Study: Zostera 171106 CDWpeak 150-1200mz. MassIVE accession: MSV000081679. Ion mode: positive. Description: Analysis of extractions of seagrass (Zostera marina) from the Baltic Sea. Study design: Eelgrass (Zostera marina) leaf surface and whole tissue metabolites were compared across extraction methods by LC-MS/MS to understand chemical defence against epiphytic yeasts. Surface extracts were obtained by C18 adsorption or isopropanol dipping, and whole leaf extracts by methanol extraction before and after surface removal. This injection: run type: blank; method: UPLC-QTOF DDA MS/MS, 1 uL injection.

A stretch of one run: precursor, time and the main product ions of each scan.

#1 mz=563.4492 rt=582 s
151.038 (182), 222.024 (203), 265.186 (182), 281.301 (358), 282.298 (162), 286.307 (175), 304.037 (182), 307.189 (162), 321.135 (439), 322.130 (336), 323.139 (331), 325.213 (270), 346.734 (189), 411.327 (257), 433.293 (999), 434.295 (587), 435.382 (162), 443.798 (189), 449.323 (169), 465.258 (175), 546.474 (175), 560.055 (344)

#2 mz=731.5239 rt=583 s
167.072 (362), 177.118 (333), 225.261 (460), 329.082 (245), 403.125 (274), 408.269 (343), 447.322 (999), 450.319 (264), 454.377 (264), 465.243 (264), 475.350 (382), 523.497 (460), 549.614 (392), 551.508 (470), 576.433 (284), 577.409 (323), 579.530 (362), 587.508 (274), 601.515 (568), 602.528 (304), 629.544 (353), 731.526 (540)

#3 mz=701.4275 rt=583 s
181.041 (253), 181.079 (349), 209.109 (554), 319.227 (289), 335.230 (241), 351.254 (253), 368.144 (241), 375.147 (241), 448.310 (457), 454.361 (578), 464.360 (325), 475.354 (445), 545.449 (361), 551.330 (337), 573.463 (999), 615.836 (265), 629.275 (265), 633.479 (265), 660.620 (361), 668.603 (758), 684.565 (903), 688.973 (289)

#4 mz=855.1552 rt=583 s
184.113 (564), 217.113 (820), 219.208 (872), 281.266 (461), 282.248 (512), 284.056 (461), 340.257 (512), 389.254 (461), 397.274 (999), 403.306 (512), 463.254 (846), 527.343 (922), 599.425 (564), 613.501 (461), 711.588 (487), 796.616 (743), 818.545 (461), 852.214 (487)

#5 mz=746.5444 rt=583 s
195.099 (337), 195.113 (173), 215.146 (84), 221.227 (228), 264.179 (285), 359.172 (75), 365.165 (118), 436.904 (92), 447.298 (84), 461.318 (121), 475.330 (107), 476.362 (81), 489.358 (999), 490.354 (130), 519.685 (156), 531.367 (98), 538.546 (78), 551.518 (112), 557.445 (118), 575.479 (153), 575.502 (95), 604.559 (78)

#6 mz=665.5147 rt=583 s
153.130 (65), 172.100 (59), 182.885 (98), 265.275 (67), 283.265 (999), 284.256 (89), 309.282 (673), 311.285 (170), 311.303 (131), 349.859 (61), 384.362 (65), 387.312 (76), 411.306 (72), 447.263 (63), 478.405 (74), 492.358 (59), 493.370 (61), 494.321 (67), 565.241 (139), 573.401 (61), 606.617 (67), 628.564 (127)

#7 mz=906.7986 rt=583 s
181.203 (13), 224.093 (17), 255.233 (20), 283.263 (999), 284.265 (181), 311.165 (19), 311.294 (628), 312.292 (53), 312.304 (48), 313.279 (14), 436.351 (14), 439.322 (14), 450.890 (18), 503.362 (13), 541.698 (19), 621.524 (16), 659.078 (17), 666.493 (15), 687.525 (17), 704.122 (14), 722.733 (17), 747.571 (32)

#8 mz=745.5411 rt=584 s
151.150 (140), 195.099 (176), 195.108 (305), 435.269 (96), 454.290 (116), 475.352 (234), 477.367 (96), 481.403 (107), 489.351 (451), 489.368 (999), 490.361 (369), 503.373 (80), 517.391 (110), 519.343 (83), 532.052 (154), 573.482 (138), 574.501 (187), 587.494 (107), 649.233 (116), 663.419 (74), 673.460 (121), 743.189 (94)

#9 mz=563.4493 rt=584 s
211.214 (553), 238.141 (428), 281.297 (999), 347.701 (464), 363.251 (500), 365.228 (428), 395.213 (642), 416.119 (464), 425.328 (553), 431.879 (553), 433.295 (553), 434.293 (642), 442.199 (571), 442.793 (713), 464.272 (446), 491.357 (464), 513.448 (535), 521.206 (500), 523.377 (660), 524.422 (428), 535.369 (660), 560.530 (535)

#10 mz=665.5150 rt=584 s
163.155 (116), 242.151 (64), 280.250 (79), 283.265 (999), 284.262 (73), 285.264 (54), 295.240 (168), 309.283 (326), 311.288 (79), 311.299 (238), 366.162 (62), 436.214 (67), 451.220 (62), 465.259 (54), 469.265 (125), 494.372 (56), 591.521 (56), 602.619 (67), 630.595 (77), 633.450 (63), 633.479 (175), 633.672 (56)

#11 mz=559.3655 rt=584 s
163.149 (350), 196.162 (466), 228.138 (566), 281.245 (400), 291.180 (516), 300.188 (350), 303.204 (749), 304.158 (366), 305.170 (350), 321.118 (483), 336.065 (466), 386.200 (549), 417.300 (400), 445.129 (583), 490.259 (400), 520.371 (549), 521.326 (716), 522.421 (999), 548.969 (683), 552.823 (383), 559.364 (599)

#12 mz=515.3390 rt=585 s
157.100 (201), 170.115 (187), 172.122 (223), 219.134 (273), 234.030 (144), 244.044 (172), 247.160 (172), 275.125 (216), 275.207 (144), 276.129 (237), 330.784 (208), 388.260 (172), 391.273 (237), 392.471 (237), 443.203 (201), 443.301 (194), 443.339 (194), 459.304 (172), 471.337 (187), 475.315 (999), 475.380 (158), 480.350 (158)

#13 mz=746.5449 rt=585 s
155.102 (130), 177.062 (114), 195.093 (248), 195.102 (380), 300.242 (210), 377.266 (160), 419.322 (187), 447.312 (172), 449.343 (290), 453.377 (149), 475.345 (397), 480.746 (134), 489.362 (999), 490.361 (645), 491.372 (206), 518.392 (141), 537.504 (168), 551.528 (286), 577.378 (175), 593.326 (149), 735.342 (118), 746.539 (199)

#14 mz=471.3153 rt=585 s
184.070 (673), 188.128 (521), 195.098 (521), 368.290 (543), 390.828 (999), 429.177 (608), 429.295 (608), 430.293 (521), 431.322 (825)

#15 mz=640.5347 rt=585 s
247.152 (19), 255.223 (17), 255.241 (26), 256.223 (17), 256.236 (29), 269.255 (40), 283.262 (999), 284.270 (164), 285.283 (49), 287.164 (19), 293.926 (37), 310.286 (17), 311.296 (109), 311.315 (42), 312.314 (18), 325.317 (22), 376.213 (15), 455.332 (21), 495.011 (32), 541.464 (15), 569.399 (20), 612.401 (18)

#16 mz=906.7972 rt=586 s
184.092 (15), 229.001 (13), 255.234 (21), 283.263 (999), 284.267 (183), 285.277 (18), 286.284 (13), 299.276 (17), 302.238 (14), 311.294 (591), 312.306 (64), 313.302 (78), 333.186 (14), 335.229 (19), 337.138 (19), 366.195 (41), 437.205 (20), 544.439 (21), 551.701 (14), 686.539 (17), 788.600 (17), 865.583 (13)

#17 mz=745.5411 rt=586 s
195.105 (87), 196.103 (83), 265.108 (76), 337.202 (76), 421.368 (63), 452.761 (83), 468.389 (79), 489.326 (66), 489.356 (999), 489.411 (68), 490.372 (220), 491.343 (65), 503.366 (74), 518.395 (118), 541.452 (65), 551.506 (76), 573.492 (127), 574.505 (85), 577.369 (90), 588.510 (87), 676.518 (76), 688.509 (105)

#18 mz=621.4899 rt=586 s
173.083 (392), 235.171 (688), 282.140 (999), 283.269 (446), 324.702 (850), 359.205 (378), 365.156 (526), 368.398 (392), 406.202 (405), 453.332 (675), 455.373 (513), 463.042 (540), 475.324 (540), 475.352 (715), 491.333 (540), 545.262 (513), 546.274 (702), 565.417 (500), 573.231 (553), 579.285 (567), 584.419 (451), 588.116 (459)

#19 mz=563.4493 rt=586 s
215.756 (468), 277.210 (744), 281.047 (468), 285.079 (510), 292.297 (468), 295.153 (510), 333.181 (447), 393.241 (638), 406.262 (468), 407.203 (999), 417.254 (701), 425.321 (850), 447.303 (447), 459.000 (447), 470.424 (638), 482.804 (489), 499.565 (574), 513.562 (510), 523.369 (553), 548.054 (531), 553.777 (510), 563.453 (531)

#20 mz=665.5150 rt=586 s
239.261 (69), 252.249 (108), 254.248 (93), 281.102 (76), 281.247 (103), 282.257 (74), 283.262 (949), 305.153 (71), 309.279 (892), 310.298 (61), 311.295 (999), 333.289 (89), 350.219 (76), 376.896 (64), 387.932 (64), 410.325 (74), 421.269 (69), 535.217 (71), 628.560 (174), 628.589 (162), 632.432 (89), 665.506 (118)

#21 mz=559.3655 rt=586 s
243.184 (322), 250.128 (516), 273.146 (387), 285.141 (693), 299.179 (467), 304.158 (612), 335.229 (870), 384.302 (467), 396.194 (354), 403.283 (338), 411.304 (354), 419.241 (338), 428.235 (371), 433.289 (999), 447.338 (403), 458.213 (387), 469.020 (387), 517.251 (435), 525.421 (435), 525.472 (645), 548.534 (757), 548.652 (532)

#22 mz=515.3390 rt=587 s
172.113 (729), 181.082 (270), 203.182 (392), 215.171 (256), 219.143 (999), 244.041 (324), 262.207 (243), 300.339 (256), 307.189 (270), 311.093 (270), 333.095 (378), 333.818 (256), 359.258 (243), 411.466 (243), 417.842 (297), 469.209 (270), 474.399 (432), 475.288 (270), 477.325 (256), 478.244 (270), 512.770 (256), 515.333 (513)

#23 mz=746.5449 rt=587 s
315.177 (218), 419.330 (192), 421.348 (197), 432.305 (233), 467.380 (197), 489.335 (202), 489.354 (570), 489.370 (502), 490.346 (359), 490.360 (999), 490.389 (293), 491.335 (218), 491.371 (228), 519.334 (213), 547.354 (181), 551.496 (223), 551.517 (255), 552.523 (181), 573.486 (270), 578.162 (187), 587.472 (207), 693.438 (181)

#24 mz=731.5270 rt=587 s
221.194 (333), 265.091 (250), 265.136 (288), 335.239 (250), 364.238 (356), 375.262 (212), 382.885 (204), 425.329 (840), 433.055 (197), 447.309 (954), 453.362 (999), 461.326 (293), 474.418 (197), 475.353 (719), 529.403 (469), 544.428 (272), 579.528 (544), 580.534 (371), 603.542 (340), 627.413 (219), 710.625 (310), 731.522 (818)

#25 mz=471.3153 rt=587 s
154.063 (358), 195.066 (339), 282.174 (452), 300.253 (999), 303.216 (452), 344.285 (339), 390.262 (641), 399.135 (452), 409.155 (339), 428.324 (358), 429.308 (339), 431.204 (867), 431.229 (358), 431.297 (490), 432.312 (396)

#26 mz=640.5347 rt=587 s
152.081 (25), 183.062 (18), 244.145 (19), 250.192 (20), 255.238 (111), 256.236 (20), 272.257 (20), 281.112 (24), 283.264 (999), 284.262 (115), 284.276 (45), 294.846 (28), 311.290 (20), 311.302 (108), 311.800 (19), 312.288 (36), 383.287 (18), 448.345 (20), 454.925 (33), 538.792 (23), 612.390 (34), 640.538 (19)

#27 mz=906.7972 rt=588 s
230.118 (19), 247.055 (21), 256.234 (50), 267.089 (20), 283.265 (999), 283.280 (188), 284.267 (204), 284.278 (54), 285.270 (55), 311.296 (795), 312.299 (149), 323.158 (20), 349.176 (19), 363.232 (44), 463.372 (19), 476.295 (19), 545.855 (19), 547.393 (20), 549.258 (27), 632.460 (24), 772.598 (19), 832.688 (32)

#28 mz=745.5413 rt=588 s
195.100 (337), 223.126 (202), 293.138 (179), 396.000 (134), 461.328 (134), 467.380 (270), 475.333 (443), 477.336 (161), 481.404 (139), 489.355 (999), 489.379 (359), 489.411 (215), 489.431 (193), 490.357 (309), 490.383 (273), 551.506 (170), 552.511 (179), 572.515 (184), 573.482 (173), 573.494 (389), 591.518 (143), 674.636 (184)

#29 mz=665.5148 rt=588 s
225.121 (39), 251.184 (66), 269.245 (39), 280.219 (39), 283.261 (999), 284.261 (142), 309.176 (45), 309.277 (386), 309.298 (84), 310.289 (264), 311.274 (71), 311.290 (267), 311.305 (184), 312.303 (41), 319.230 (53), 368.383 (42), 408.472 (86), 423.279 (45), 505.376 (55), 537.350 (55), 609.391 (41), 665.509 (81)

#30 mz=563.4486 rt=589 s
227.057 (666), 250.245 (318), 251.131 (318), 264.279 (999), 275.113 (318), 282.286 (696), 307.116 (515), 365.195 (318), 386.032 (530), 391.227 (454), 421.259 (515), 434.296 (363), 435.323 (500), 447.300 (409), 465.820 (424), 489.345 (378), 491.319 (575), 518.294 (575), 518.346 (424), 537.348 (439), 541.550 (363), 548.564 (394)

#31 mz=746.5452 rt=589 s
169.071 (242), 181.079 (331), 195.093 (213), 195.105 (243), 211.129 (195), 223.132 (302), 461.315 (355), 467.374 (236), 489.353 (839), 490.365 (999), 503.385 (319), 533.340 (225), 538.498 (248), 551.499 (568), 552.511 (183), 552.527 (260), 573.474 (290), 573.499 (278), 574.461 (467), 588.372 (183), 589.970 (420), 627.474 (219)

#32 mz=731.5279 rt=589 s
180.075 (200), 275.208 (348), 313.281 (229), 321.205 (303), 379.247 (215), 386.978 (311), 405.227 (348), 425.333 (260), 447.310 (266), 453.366 (377), 461.338 (518), 475.336 (999), 476.339 (274), 505.340 (237), 579.509 (348), 579.535 (594), 579.555 (838), 593.556 (207), 601.527 (311), 619.435 (215), 645.116 (303), 731.529 (222)

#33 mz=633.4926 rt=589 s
166.039 (271), 197.078 (257), 199.092 (257), 264.280 (300), 269.249 (257), 297.280 (771), 314.876 (357), 325.317 (257), 359.271 (271), 379.156 (271), 381.164 (813), 395.273 (428), 425.339 (428), 434.364 (257), 435.305 (342), 471.936 (457), 473.029 (285), 494.307 (399), 525.440 (999), 551.467 (371), 589.442 (342), 616.405 (300)

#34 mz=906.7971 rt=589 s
207.099 (22), 253.075 (21), 256.858 (22), 283.260 (999), 283.271 (429), 284.253 (55), 284.272 (186), 284.284 (34), 310.197 (18), 311.295 (448), 312.284 (22), 312.298 (112), 325.215 (22), 411.150 (20), 537.849 (19), 548.845 (24), 560.492 (26), 619.409 (30), 733.492 (19), 777.650 (18), 823.558 (21), 860.658 (18)

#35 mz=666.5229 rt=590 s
217.094 (29), 281.250 (51), 282.281 (30), 283.262 (999), 284.266 (163), 309.282 (249), 310.285 (53), 311.286 (150), 311.301 (134), 312.295 (195), 333.199 (36), 352.971 (38), 365.207 (54), 463.681 (30), 465.235 (33), 491.937 (39), 502.863 (33), 521.419 (31), 566.395 (34), 580.232 (56), 606.575 (34), 632.438 (31)

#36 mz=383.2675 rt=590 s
211.153 (594), 276.922 (486), 280.721 (513), 301.087 (999), 309.189 (648), 311.237 (675), 315.128 (621), 343.224 (567), 348.254 (513), 355.083 (594), 365.324 (486)

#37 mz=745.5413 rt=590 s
169.048 (121), 181.086 (175), 195.097 (330), 295.131 (182), 448.337 (216), 475.334 (246), 489.338 (309), 489.356 (999), 491.327 (219), 504.373 (108), 531.417 (125), 551.517 (107), 559.453 (165), 573.489 (418), 586.050 (108), 587.509 (159), 588.529 (196), 591.475 (121), 601.504 (266), 602.364 (101), 609.394 (192), 670.511 (118)

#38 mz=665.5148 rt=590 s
184.136 (47), 231.027 (51), 252.272 (43), 283.265 (999), 284.278 (47), 293.224 (49), 309.267 (147), 309.282 (263), 310.267 (54), 310.299 (77), 311.294 (426), 311.313 (66), 357.763 (51), 445.306 (49), 463.075 (69), 474.333 (64), 493.247 (45), 606.593 (75), 628.576 (159), 650.618 (47), 650.657 (60), 653.336 (81)

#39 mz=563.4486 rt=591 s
168.059 (231), 183.174 (377), 236.159 (304), 253.107 (243), 265.119 (219), 281.296 (219), 283.302 (243), 285.241 (243), 307.166 (316), 310.185 (474), 310.319 (243), 338.233 (255), 361.220 (377), 377.244 (267), 381.206 (243), 391.223 (267), 436.276 (267), 447.264 (243), 457.738 (340), 483.282 (267), 544.281 (243), 563.452 (999)

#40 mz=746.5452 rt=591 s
180.939 (303), 181.080 (442), 195.100 (671), 209.069 (375), 316.767 (303), 392.344 (339), 475.354 (749), 488.378 (339), 489.352 (822), 489.370 (765), 490.355 (874), 503.366 (384), 504.391 (410), 507.115 (651), 551.502 (706), 552.529 (491), 557.396 (294), 562.977 (384), 577.393 (624), 621.357 (330), 633.260 (303), 708.597 (999)

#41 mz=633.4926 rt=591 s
166.023 (349), 212.205 (317), 227.072 (301), 235.093 (317), 238.250 (317), 250.255 (349), 264.273 (317), 310.316 (349), 355.292 (381), 361.122 (571), 376.293 (333), 380.138 (381), 435.336 (571), 481.374 (999), 481.420 (317), 491.319 (317), 496.450 (301), 499.952 (317), 522.741 (539), 526.445 (317), 570.036 (333), 626.493 (412)

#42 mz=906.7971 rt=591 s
181.891 (15), 245.135 (16), 265.203 (16), 283.264 (999), 284.266 (117), 285.283 (35), 301.221 (19), 311.297 (662), 312.300 (117), 313.290 (17), 313.306 (28), 316.991 (23), 349.198 (18), 425.371 (22), 433.290 (21), 488.370 (24), 595.342 (16), 632.521 (21), 659.572 (16), 830.499 (21), 890.643 (23), 905.045 (29)

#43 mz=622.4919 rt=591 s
231.021 (211), 281.158 (331), 335.264 (183), 335.877 (176), 417.379 (190), 422.184 (197), 457.708 (253), 470.520 (366), 477.328 (176), 492.311 (183), 516.413 (190), 525.449 (830), 525.596 (190), 537.396 (197), 546.640 (345), 547.410 (999), 547.434 (682), 548.437 (289), 582.432 (253), 606.614 (204), 611.781 (317), 620.389 (197)

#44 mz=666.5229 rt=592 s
196.056 (207), 236.230 (46), 264.264 (49), 281.258 (72), 283.264 (999), 284.272 (151), 285.279 (80), 309.282 (449), 310.286 (184), 311.292 (330), 311.305 (171), 312.290 (141), 312.301 (122), 326.107 (98), 336.371 (51), 363.210 (53), 374.319 (49), 418.312 (46), 429.080 (47), 555.890 (66), 585.513 (60), 634.507 (49)

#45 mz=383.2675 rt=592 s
172.112 (553), 173.121 (722), 244.243 (384), 299.081 (400), 322.238 (523), 324.330 (338), 327.140 (415), 336.236 (784), 343.164 (369), 343.186 (307), 343.261 (999), 344.256 (384), 355.062 (292), 365.305 (307)

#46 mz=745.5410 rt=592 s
181.077 (152), 195.094 (167), 195.102 (186), 266.168 (186), 275.088 (117), 467.362 (174), 475.349 (356), 476.354 (125), 481.398 (110), 489.350 (999), 489.373 (846), 490.327 (167), 490.361 (692), 491.374 (171), 503.378 (265), 524.610 (155), 551.515 (125), 551.537 (133), 565.543 (197), 573.490 (220), 588.508 (243), 705.568 (121)

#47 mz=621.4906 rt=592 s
325.208 (168), 359.119 (208), 474.319 (203), 522.233 (290), 526.426 (203), 547.424 (999), 547.438 (553), 548.424 (259), 621.498 (418)

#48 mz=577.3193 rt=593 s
153.047 (99), 241.163 (84), 277.229 (99), 301.093 (63), 321.134 (131), 348.283 (70), 381.157 (63), 407.182 (107), 425.341 (125), 425.372 (81), 427.304 (86), 443.203 (112), 447.312 (999), 448.303 (154), 448.323 (156), 450.473 (120), 506.397 (112), 535.349 (76), 539.285 (63), 544.412 (68), 544.478 (86), 570.267 (110)

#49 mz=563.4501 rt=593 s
161.126 (153), 169.048 (198), 175.069 (160), 194.106 (191), 211.092 (229), 221.137 (153), 379.210 (183), 393.291 (290), 399.296 (214), 411.304 (328), 425.286 (168), 433.297 (420), 434.294 (153), 439.828 (229), 441.805 (160), 442.788 (183), 446.327 (458), 501.387 (183), 517.389 (259), 526.464 (176), 552.726 (344), 563.449 (999)

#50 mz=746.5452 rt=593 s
179.075 (124), 195.099 (302), 197.086 (171), 293.206 (157), 409.165 (120), 447.285 (175), 458.957 (146), 475.336 (197), 475.356 (466), 489.367 (999), 489.410 (200), 490.360 (351), 503.367 (279), 503.396 (124), 518.391 (127), 525.037 (186), 531.406 (171), 551.497 (160), 588.504 (138), 588.532 (171), 667.286 (142), 703.604 (124)

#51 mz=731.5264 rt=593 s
215.130 (384), 221.218 (297), 237.946 (318), 240.238 (395), 268.292 (329), 296.267 (340), 419.276 (373), 439.349 (384), 447.291 (340), 447.312 (417), 453.392 (483), 461.325 (703), 474.331 (516), 475.322 (461), 475.353 (948), 476.357 (489), 551.477 (999), 578.323 (373), 579.507 (945), 580.547 (373), 581.906 (329), 673.525 (307)

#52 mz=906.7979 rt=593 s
220.069 (13), 249.184 (18), 271.227 (12), 283.263 (999), 284.266 (202), 285.965 (11), 297.278 (11), 309.280 (14), 311.297 (545), 312.293 (36), 352.294 (11), 381.198 (12), 423.257 (18), 434.332 (13), 443.222 (12), 449.341 (14), 464.274 (11), 475.346 (13), 479.317 (11), 549.519 (16), 585.720 (14), 593.335 (12)

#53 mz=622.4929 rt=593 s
163.079 (695), 197.077 (674), 217.120 (543), 303.218 (434), 322.167 (630), 328.146 (434), 355.238 (825), 367.710 (565), 372.343 (434), 408.435 (717), 417.207 (478), 475.851 (847), 524.498 (521), 535.448 (543), 547.439 (999), 549.443 (565), 555.686 (543), 557.505 (521), 575.456 (630), 587.452 (717), 592.411 (608), 606.618 (869)

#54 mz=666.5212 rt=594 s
254.282 (35), 264.269 (23), 275.194 (27), 280.223 (30), 283.266 (999), 292.306 (23), 309.280 (338), 311.293 (423), 312.298 (27), 355.335 (29), 411.249 (41), 428.186 (23), 440.343 (27), 461.069 (52), 461.180 (36), 489.040 (40), 493.346 (24), 523.327 (30), 596.738 (46), 605.453 (29), 629.597 (28), 633.469 (25)

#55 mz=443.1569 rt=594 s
151.141 (400), 157.024 (444), 171.057 (400), 195.103 (555), 220.857 (733), 294.120 (444), 297.281 (533), 303.164 (444), 303.317 (422), 323.255 (444), 326.253 (777), 331.258 (555), 343.140 (488), 354.820 (533), 362.225 (466), 363.232 (577), 397.158 (444), 400.282 (488), 400.299 (555), 401.269 (999), 404.350 (422), 425.330 (466)

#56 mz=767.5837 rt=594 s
153.115 (699), 183.062 (475), 241.061 (549), 308.205 (724), 340.329 (724), 403.321 (524), 493.276 (699), 501.289 (649), 510.244 (925), 551.529 (500), 568.059 (599), 571.516 (875), 595.433 (599), 617.476 (500), 623.399 (549), 625.316 (674), 652.592 (599), 695.801 (599), 699.445 (524), 728.517 (999), 730.624 (825), 764.506 (500)

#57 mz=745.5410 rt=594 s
195.090 (113), 195.103 (363), 209.120 (115), 259.111 (69), 299.156 (127), 334.957 (69), 440.454 (132), 461.321 (169), 467.375 (154), 475.334 (142), 489.357 (999), 490.362 (88), 503.368 (152), 545.011 (74), 546.475 (76), 551.490 (93), 559.482 (98), 573.460 (203), 573.491 (248), 602.247 (83), 643.807 (98), 674.712 (71)

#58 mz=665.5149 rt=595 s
197.075 (87), 247.243 (87), 283.261 (999), 283.277 (246), 284.269 (343), 288.242 (133), 309.272 (130), 309.283 (474), 311.270 (124), 311.292 (627), 311.305 (459), 331.201 (97), 351.284 (91), 352.297 (116), 363.268 (307), 493.450 (94), 507.353 (243), 606.593 (116), 628.580 (204), 630.579 (129), 631.459 (175), 653.332 (107)

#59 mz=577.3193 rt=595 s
153.053 (223), 193.115 (80), 223.056 (105), 249.793 (80), 257.134 (101), 258.167 (97), 264.290 (101), 276.232 (105), 292.308 (80), 321.132 (497), 322.153 (118), 336.289 (126), 426.341 (93), 427.321 (84), 445.341 (160), 446.419 (152), 447.314 (999), 448.304 (551), 449.315 (93), 461.328 (185), 465.308 (93), 505.392 (130)

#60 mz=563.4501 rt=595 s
208.057 (340), 266.761 (408), 282.308 (816), 298.279 (340), 311.124 (680), 355.968 (340), 419.283 (408), 432.355 (323), 433.313 (340), 433.352 (442), 439.244 (849), 447.269 (323), 451.175 (357), 464.853 (391), 469.379 (408), 484.103 (340), 494.038 (323), 519.337 (374), 523.249 (781), 525.435 (561), 553.785 (323), 563.449 (999)

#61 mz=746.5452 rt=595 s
195.101 (178), 208.218 (107), 351.207 (110), 365.263 (146), 418.736 (121), 461.316 (174), 463.309 (149), 467.368 (153), 467.387 (324), 489.353 (999), 489.368 (532), 490.371 (388), 490.392 (131), 512.813 (110), 515.440 (142), 549.391 (139), 551.499 (160), 552.512 (267), 563.427 (135), 577.382 (171), 591.432 (124), 714.220 (181)

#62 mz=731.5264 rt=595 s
239.238 (408), 293.215 (336), 310.290 (663), 369.277 (285), 415.158 (326), 426.427 (357), 441.677 (306), 447.320 (999), 461.330 (886), 475.331 (387), 489.351 (326), 523.463 (408), 573.516 (693), 579.567 (713), 580.545 (383), 580.565 (289), 581.543 (459), 587.511 (346), 602.526 (397), 661.547 (509), 690.622 (336), 693.668 (295)

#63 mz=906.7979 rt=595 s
265.068 (39), 269.250 (23), 283.256 (897), 283.270 (853), 284.269 (354), 285.749 (24), 305.806 (24), 309.281 (24), 311.298 (999), 312.296 (233), 313.290 (55), 340.325 (22), 493.322 (35), 519.353 (30), 559.971 (41), 632.643 (23), 677.815 (28), 691.511 (22), 734.532 (28), 742.432 (64), 761.576 (38), 888.687 (24)
